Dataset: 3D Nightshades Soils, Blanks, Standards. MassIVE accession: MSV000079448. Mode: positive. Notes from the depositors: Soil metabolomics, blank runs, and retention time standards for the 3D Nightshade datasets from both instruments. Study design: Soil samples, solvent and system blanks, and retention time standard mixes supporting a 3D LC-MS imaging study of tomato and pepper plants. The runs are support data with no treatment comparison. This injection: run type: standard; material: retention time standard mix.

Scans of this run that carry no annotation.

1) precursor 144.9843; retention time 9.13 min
103.9558 15
105.9513 4
121.9652 100
123.9646 24
131.9613 31
133.9585 11

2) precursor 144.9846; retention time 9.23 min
103.9553 14
105.9559 6
121.9657 100
123.9652 16
131.9604 26
133.9614 5

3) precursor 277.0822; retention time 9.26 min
108.9155 9
121.9647 12
123.9596 7
144.0871 9
155.9502 7
168.9762 7
169.9692 100
171.9703 18
176.0211 9
178.0738 8
179.9647 17
181.9651 5
194.0073 11
196.0056 15
212.0172 82
213.0106 9
214.0107 20
222.0104 11
233.1301 6
236.0495 15
237.0592 4
254.0628 71
255.0681 7
256.0570 23
257.0500 5

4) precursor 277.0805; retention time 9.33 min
98.0947 5
151.9580 16
155.9520 9
164.0192 10
166.0216 5
169.9698 100
171.9704 15
179.9655 23
183.9851 8
194.0010 17
197.0046 6
212.0189 74
213.0214 7
214.0153 24
218.1114 7
222.0172 13
233.1466 7
236.0576 32
237.0521 9
238.0475 6
254.0648 67
256.0650 26
257.0638 5

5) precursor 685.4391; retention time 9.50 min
287.2039 6
413.2097 8
683.4276 6
683.5315 13
685.4343 100

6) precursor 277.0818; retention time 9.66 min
130.0704 5
151.9575 6
153.9504 4
168.9611 6
169.9705 100
171.9691 14
176.0229 6
179.9653 12
181.9635 4
191.0905 7
194.0044 13
196.0057 11
212.0172 54
213.0186 6
214.0142 18
218.1150 6
222.0123 9
236.0533 31
238.0565 12
254.0630 62
255.0713 8
256.0613 26

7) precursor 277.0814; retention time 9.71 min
91.0537 5
117.0643 12
126.9296 7
131.9648 13
151.9602 16
155.9588 7
168.9623 6
169.9711 100
170.9798 5
171.9678 16
179.9678 19
183.9876 16
194.0067 21
195.9992 7
203.0764 5
212.0176 76
213.0237 9
214.0151 29
218.0941 5
222.0126 10
224.0069 9
233.1314 11
236.0579 18
238.0532 12
254.0628 74
255.0611 7
256.0640 38

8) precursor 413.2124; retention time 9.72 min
171.9676 5
173.0844 7
214.0242 5
337.1628 5
381.1931 17
411.1538 5
413.2172 100

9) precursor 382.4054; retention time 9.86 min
140.1503 8
295.0803 4
324.3181 4
340.3822 7
380.3901 3
382.4052 100

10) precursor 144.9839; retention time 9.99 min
103.9556 22
105.9564 5
121.9674 100
122.9682 5
123.9663 27
131.9634 38
133.9622 7

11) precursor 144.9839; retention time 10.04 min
103.9539 33
105.9557 9
121.9660 100
123.9655 24
131.9633 25
132.9667 3
133.9594 11

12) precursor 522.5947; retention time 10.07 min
270.3259 3
346.0821 3
522.5974 100

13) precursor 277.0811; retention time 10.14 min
105.0727 4
123.9798 6
133.9628 6
151.9639 5
169.9680 42
170.9726 4
171.9703 16
178.0251 6
179.9643 20
181.9677 7
183.9819 5
194.0137 5
196.0065 13
205.1011 4
210.0052 5
212.0162 34
214.0136 32
222.0141 9
233.1393 4
236.0525 20
238.0466 7
254.0647 100
255.0630 5
256.0646 21
264.0531 5

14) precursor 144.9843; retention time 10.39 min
103.9557 14
105.9520 7
121.9664 100
122.9671 8
123.9642 24
131.9611 35
133.9577 5

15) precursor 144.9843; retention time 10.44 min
103.9567 22
105.9528 9
121.9660 100
123.9641 26
131.9618 28
133.9602 12

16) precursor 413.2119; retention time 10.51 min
352.1863 31
369.1964 55
381.1868 100
383.1837 56
398.0825 39

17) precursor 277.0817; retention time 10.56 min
89.9380 5
98.0980 12
130.0676 8
131.9574 9
137.0011 6
144.0868 7
169.9704 90
171.9688 17
179.9664 12
181.9651 17
194.0058 14
195.0060 7
212.0168 100
213.0152 5
214.0158 26
218.1205 6
222.0178 28
233.1383 5
236.0574 15
238.0588 4
254.0644 79
255.0615 10
256.0625 27

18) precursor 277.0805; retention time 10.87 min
105.0680 12
108.9200 5
131.9647 9
151.9660 12
164.0066 14
167.9440 6
169.9708 100
171.9674 40
179.9669 23
181.9632 6
192.0918 7
194.0052 17
195.0061 10
196.0030 13
212.0188 80
213.0168 9
214.0152 53
222.0081 10
236.0550 35
238.0529 13
254.0651 85
255.0672 20
256.0600 27
